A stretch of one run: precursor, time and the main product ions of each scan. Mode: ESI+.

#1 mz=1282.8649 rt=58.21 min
309.3288 (204)
426.4485 (120)
477.5209 (202)
604.6809 (144)
635.2291 (169)
637.5885 (245)
654.5990 (214)
656.5213 (389)
658.6737 (385)
674.6238 (137)
705.6644 (127)
719.7607 (218)
745.8381 (174)
757.7638 (190)
796.8197 (110)
809.8516 (164)
827.5974 (383)
907.8452 (316)
963.1952 (180)
968.6718 (112)
991.0704 (431)
991.8713 (999)
1017.9564 (100)
1073.9734 (134)
1153.0471 (332)
1164.0785 (263)
1209.0538 (503)
1212.0692 (212)
1215.0531 (152)
1219.1804 (132)
1223.2020 (417)
1229.2844 (133)
1245.0208 (114)
1248.3058 (292)
1264.8628 (579)
1266.1991 (231)

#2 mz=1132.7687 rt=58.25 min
309.3086 (929)
340.4022 (304)
372.4224 (190)
505.4691 (159)
528.4634 (199)
544.3640 (176)
550.4762 (178)
610.4600 (143)
611.7817 (351)
628.7004 (149)
636.4764 (250)
698.0870 (245)
704.7687 (171)
727.6412 (239)
758.5670 (153)
823.7195 (205)
833.7584 (218)
868.6354 (164)
876.7386 (450)
878.8358 (175)
901.7471 (151)
934.7455 (147)
960.0608 (227)
977.9110 (208)
989.1060 (171)
1007.7505 (173)
1021.0569 (209)
1038.9393 (281)
1061.9934 (227)
1078.9788 (195)
1097.9924 (216)
1098.8442 (411)
1101.1830 (311)
1103.1381 (521)
1115.1934 (999)
1115.9514 (307)

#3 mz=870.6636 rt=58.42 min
95.0854 (78)
109.1008 (48)
121.1018 (21)
123.1166 (32)
184.0728 (603)
244.0721 (27)
246.0880 (117)
307.2623 (626)
309.2778 (999)

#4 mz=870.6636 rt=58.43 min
184.2061 (61)
246.0959 (96)
307.3310 (833)
351.3359 (45)
439.4057 (22)
441.4812 (25)
478.4364 (25)
605.8027 (23)
607.7195 (26)
614.6823 (48)
615.7935 (149)
684.8456 (52)
685.7748 (691)
687.5961 (65)
729.7616 (999)
749.6364 (31)
758.7754 (21)
772.3430 (23)
783.8356 (24)
793.8698 (24)
794.8175 (31)
799.7468 (23)
806.4017 (20)
810.8773 (140)
811.6997 (202)
812.8801 (216)
824.7900 (20)
834.8702 (34)
835.8313 (30)
838.8160 (106)
851.5200 (25)
852.8087 (321)
853.7628 (99)

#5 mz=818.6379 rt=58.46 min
184.0540 (705)
184.9555 (27)
508.4381 (23)
550.5312 (77)
633.6969 (999)
634.4587 (28)
677.6724 (317)
759.5654 (290)
760.7587 (67)
775.6606 (113)
800.7416 (75)

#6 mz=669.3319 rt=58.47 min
277.2992 (67)
295.2594 (627)
311.2899 (24)
312.3844 (21)
340.0145 (222)
538.7355 (20)
552.7467 (37)
612.5979 (26)
613.5253 (73)
650.6820 (225)
652.1791 (999)
652.9982 (24)

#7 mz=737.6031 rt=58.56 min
184.0224 (77)
185.0571 (37)
186.0946 (21)
198.1458 (120)
283.3334 (92)
316.2276 (96)
337.4022 (43)
338.2969 (61)
340.3237 (999)
366.3560 (93)
406.4940 (24)
422.4191 (103)
481.4066 (974)
482.2249 (30)
540.5175 (378)
613.6351 (217)
639.6970 (24)
662.6301 (728)
705.7625 (53)
719.8754 (29)

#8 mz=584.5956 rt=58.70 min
256.2812 (30)
270.3061 (34)
284.3338 (67)
299.3598 (72)
312.3855 (35)
328.3889 (24)
426.5064 (48)
450.7037 (58)
482.5790 (149)
492.6728 (25)
506.6852 (29)
522.7012 (43)
524.6842 (127)
538.6760 (115)
548.7045 (41)
550.7025 (31)
565.7028 (36)
566.7020 (999)
567.5953 (52)

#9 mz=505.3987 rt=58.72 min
123.1110 (38)
125.1616 (29)
137.0807 (44)
151.1703 (61)
165.1908 (32)
169.1980 (35)
179.1564 (34)
181.1788 (22)
235.2110 (71)
253.2466 (44)
263.3285 (25)
277.3439 (30)
281.2599 (76)
319.3761 (29)
323.3916 (60)
343.2938 (21)
351.3725 (35)
361.3647 (43)
365.4356 (61)
405.7501 (24)
417.2917 (40)
429.5243 (36)
431.5217 (31)
446.4509 (36)
447.5213 (72)
461.3717 (25)
463.5689 (30)
469.7074 (64)
473.5792 (38)
475.4738 (42)
477.5793 (28)
486.7300 (46)
487.5772 (999)
488.5591 (110)
497.0277 (47)

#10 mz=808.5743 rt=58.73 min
124.9994 (39)
146.9812 (217)
184.0727 (999)
603.5328 (77)
625.5146 (111)

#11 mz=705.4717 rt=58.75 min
184.0123 (496)
184.9386 (68)
313.3734 (24)
314.3503 (29)
339.3185 (122)
340.2840 (229)
341.3048 (237)
342.2878 (73)
364.2884 (582)
365.2950 (999)
366.2914 (871)
367.3016 (245)
390.3766 (76)
391.3044 (171)
392.3287 (153)
393.3217 (62)
563.6818 (73)
564.5909 (165)
645.6997 (44)
647.6494 (121)
649.5994 (87)
669.8209 (21)
686.6549 (398)
687.6726 (406)
688.7115 (39)

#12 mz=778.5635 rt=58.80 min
184.0528 (132)
185.0540 (67)
186.0447 (47)
295.3655 (24)
385.3333 (178)
386.3453 (316)
387.3448 (234)
389.3920 (181)
390.3544 (403)
392.3519 (767)
393.3474 (999)
394.3483 (519)
637.6736 (63)
759.6750 (126)
760.7020 (596)

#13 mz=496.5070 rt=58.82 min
123.1534 (60)
167.1360 (65)
184.0639 (32)
324.3812 (33)
392.4673 (22)
450.6542 (32)
461.5633 (999)
462.4644 (44)
478.5554 (456)

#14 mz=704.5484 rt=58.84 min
95.0851 (23)
184.0727 (999)
185.0765 (70)
266.2814 (21)
267.2867 (35)
313.2724 (52)
314.2770 (81)
315.2786 (59)
339.2885 (496)
340.2919 (865)
341.2945 (630)
364.2598 (79)
365.2637 (117)
366.2656 (54)

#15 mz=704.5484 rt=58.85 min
184.0658 (70)
314.3564 (21)
339.3420 (166)
340.3475 (224)
341.3457 (156)
364.3007 (672)
365.2973 (999)
366.3038 (524)
390.3592 (73)
391.3161 (116)
392.3227 (88)
563.6378 (123)
685.6893 (63)
686.6430 (321)

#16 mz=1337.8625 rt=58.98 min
346.3704 (227)
436.4774 (393)
458.6592 (264)
539.4570 (193)
550.6149 (298)
552.8108 (264)
591.4094 (174)
652.6918 (184)
687.6053 (147)
711.6342 (191)
733.9473 (204)
768.6207 (464)
770.9648 (999)
771.7722 (201)
772.8483 (189)
782.9742 (158)
786.8248 (605)
797.8031 (185)
800.9144 (322)
809.0179 (200)
812.9934 (177)
969.9915 (282)
970.9889 (312)
971.7747 (389)
972.6229 (414)
1047.0277 (194)
1074.0409 (157)
1080.3070 (175)
1091.1807 (357)
1117.1056 (233)
1133.9453 (268)
1208.3711 (150)
1231.9735 (176)
1250.0927 (377)
1280.1552 (192)
1320.2080 (984)

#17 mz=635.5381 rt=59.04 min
307.3291 (226)
523.3827 (96)
579.4633 (999)
580.0975 (50)
617.7054 (92)
618.6346 (70)

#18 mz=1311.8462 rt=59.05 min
442.5227 (63)
490.4412 (75)
504.4904 (120)
507.6501 (78)
532.7869 (111)
568.7122 (127)
570.5331 (64)
622.7649 (84)
744.7847 (739)
746.7146 (999)
747.7528 (77)
748.8999 (65)
760.7247 (62)
768.6506 (66)
772.8872 (78)
774.8827 (483)
784.6443 (68)
787.7917 (93)
806.7090 (68)
813.4554 (66)
932.8218 (63)
1027.7433 (74)
1055.7996 (174)
1099.7157 (100)
1114.9789 (74)
1150.0809 (107)
1205.3309 (62)
1221.2435 (91)
1223.9841 (55)
1237.5060 (58)
1238.2755 (82)
1245.4379 (54)
1249.1758 (55)
1252.3340 (96)
1267.1816 (53)
1294.0825 (400)

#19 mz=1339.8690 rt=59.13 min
548.7842 (38)
564.7910 (56)
566.6202 (136)
567.3021 (36)
661.5253 (41)
687.9094 (34)
718.5352 (53)
733.4197 (40)
745.0743 (68)
747.9495 (65)
760.8578 (53)
772.8390 (209)
774.7466 (999)
787.7294 (142)
788.7097 (40)
796.8359 (38)
800.8452 (230)
843.8506 (75)
850.7742 (55)
878.7899 (56)
971.7844 (64)
1055.7782 (82)
1087.0425 (84)
1119.0773 (75)
1137.0366 (38)
1160.2000 (50)
1178.0389 (131)
1210.1675 (55)
1251.1307 (85)
1279.4275 (78)
1281.0215 (111)
1295.1176 (40)
1295.7997 (52)
1321.4677 (59)
1322.4124 (247)
1334.7870 (129)

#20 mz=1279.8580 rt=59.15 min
411.4349 (260)
457.8761 (396)
495.0148 (297)
566.6000 (250)
624.6344 (366)
641.4578 (346)
656.4550 (200)
670.3226 (194)
684.8220 (260)
696.9576 (274)
705.6804 (428)
771.7841 (265)
797.1670 (290)
831.6250 (185)
839.8876 (220)
863.8107 (227)
864.6708 (376)
908.8776 (189)
926.9487 (378)
938.0671 (199)
956.0115 (375)
972.9664 (274)
983.7876 (308)
1023.7910 (328)
1034.2222 (419)
1046.0693 (220)
1077.7469 (432)
1117.0049 (461)
1121.8201 (191)
1162.7000 (313)
1192.4977 (339)
1222.1631 (322)
1224.2457 (211)
1245.1879 (320)
1248.1007 (641)
1261.9983 (999)

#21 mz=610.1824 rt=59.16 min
149.0445 (162)
167.0550 (47)
221.0836 (254)
225.0422 (26)
239.0941 (156)
266.9981 (39)
281.0505 (134)
285.0089 (268)
299.0610 (214)
344.9756 (46)
355.0687 (999)
400.9837 (112)
415.0355 (108)
418.9942 (77)
489.0541 (24)

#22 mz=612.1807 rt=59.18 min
149.0443 (245)
150.0434 (27)
151.0410 (49)
167.0548 (67)
221.0834 (288)
222.0841 (82)
223.0798 (112)
225.0420 (34)
239.0940 (186)
240.0943 (57)
241.0903 (77)
266.9982 (32)
281.0504 (107)
282.0511 (48)
283.0473 (78)
285.0087 (260)
286.0089 (115)
287.0057 (189)
299.0607 (186)
300.0610 (100)
301.0579 (137)
344.9747 (33)
346.9731 (45)
355.0687 (621)
356.0693 (392)
357.0664 (999)
400.9825 (40)
401.9829 (42)
402.9816 (132)
415.0345 (39)
416.0343 (35)
417.0334 (127)
418.9933 (27)
419.9939 (32)
420.9917 (95)
491.0526 (38)

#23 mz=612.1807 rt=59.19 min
221.0588 (49)
223.0507 (20)
281.0737 (40)
282.0451 (29)
283.0913 (47)
355.1078 (715)
356.1030 (580)
357.0591 (999)
357.8516 (43)
371.1020 (40)
372.1027 (34)
373.1096 (60)
578.3042 (27)
579.2535 (99)
594.4075 (29)
595.2299 (63)

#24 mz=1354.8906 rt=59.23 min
568.7874 (246)
569.6821 (152)
592.6180 (75)
600.6862 (113)
602.9537 (72)
610.7554 (83)
746.0502 (133)
750.6002 (93)
761.9503 (94)
770.6525 (194)
771.6824 (220)
776.2928 (74)
786.8593 (999)
787.8344 (641)
788.7538 (152)
827.8694 (127)
859.4373 (73)
883.9705 (73)
906.6150 (88)
919.3256 (94)
973.4663 (160)
1029.7927 (95)
1102.3707 (285)
1110.9678 (93)
1127.0660 (146)
1150.3005 (107)
1152.0442 (116)
1181.2933 (155)
1190.4855 (77)
1210.1841 (81)
1211.0629 (73)
1267.5414 (119)
1279.0463 (91)
1320.3284 (117)
1337.2314 (167)
1338.2999 (117)

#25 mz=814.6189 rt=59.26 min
184.0537 (999)
185.0333 (260)
186.0136 (98)
629.6234 (167)
755.6865 (50)
771.5980 (117)
796.8500 (21)

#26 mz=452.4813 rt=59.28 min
312.3842 (41)
354.4225 (31)
394.4410 (31)
424.5054 (999)
425.2827 (34)

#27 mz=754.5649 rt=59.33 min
361.3628 (148)
362.3654 (256)
363.3672 (155)
364.3300 (39)
365.3463 (42)
366.3601 (30)
392.4149 (661)
393.3836 (999)
394.3528 (529)
395.0232 (26)
613.6902 (601)
695.6317 (71)
711.6505 (27)
735.7448 (72)
736.7297 (417)

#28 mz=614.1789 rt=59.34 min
149.0445 (211)
151.0411 (132)
167.0545 (53)
221.0837 (179)
222.0842 (112)
223.0802 (221)
239.0938 (125)
240.0945 (68)
241.0910 (121)
281.0501 (53)
282.0514 (50)
283.0478 (121)
285.0088 (114)
286.0090 (109)
287.0059 (264)
288.0062 (74)
289.0027 (75)
299.0609 (78)
300.0612 (76)
301.0582 (209)
302.0601 (68)
303.0546 (61)
346.9727 (44)
355.0685 (208)
356.0696 (284)
357.0666 (999)
358.0671 (459)
359.0643 (599)
402.9814 (82)
403.9807 (52)
404.9790 (115)
417.0333 (81)
418.0342 (51)
419.0311 (104)
420.9932 (60)
422.9897 (84)

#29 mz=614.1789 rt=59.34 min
221.0342 (28)
222.0174 (21)
223.0584 (34)
281.1175 (22)
283.0452 (46)
284.0367 (22)
355.1103 (200)
356.1043 (288)
357.0995 (999)
358.0836 (533)
359.0677 (661)
373.1227 (58)
374.1379 (32)
375.1003 (41)
581.1716 (124)
595.8163 (24)
597.0895 (93)

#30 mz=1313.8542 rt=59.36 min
566.8574 (38)
567.8765 (63)
568.8140 (52)
703.7136 (75)
730.8868 (41)
745.7011 (147)
746.7848 (999)
747.8438 (340)
748.7385 (192)
762.7770 (97)
766.7380 (41)
774.0031 (84)
774.8186 (85)
775.7180 (87)
788.6914 (69)
803.9292 (46)
817.7739 (48)
831.1123 (40)
875.8256 (55)
884.7792 (95)
897.0448 (90)
904.7933 (68)
995.9685 (60)
999.8933 (65)
1022.9672 (498)
1056.9598 (58)
1168.0450 (67)
1195.2415 (64)
1224.4478 (127)
1256.4977 (39)
1258.1604 (149)
1266.7362 (84)
1270.3301 (155)
1276.0054 (69)
1296.1614 (53)
1296.9670 (81)

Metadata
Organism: Homo sapiens
Instrument: LTQ Orbitrap Velos
Study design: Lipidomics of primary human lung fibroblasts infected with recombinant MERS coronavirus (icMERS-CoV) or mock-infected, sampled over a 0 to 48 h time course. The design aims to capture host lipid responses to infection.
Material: primary lung fibroblasts
Treatment: mock infection (control)
Method: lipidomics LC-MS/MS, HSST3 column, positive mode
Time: 36 h
Data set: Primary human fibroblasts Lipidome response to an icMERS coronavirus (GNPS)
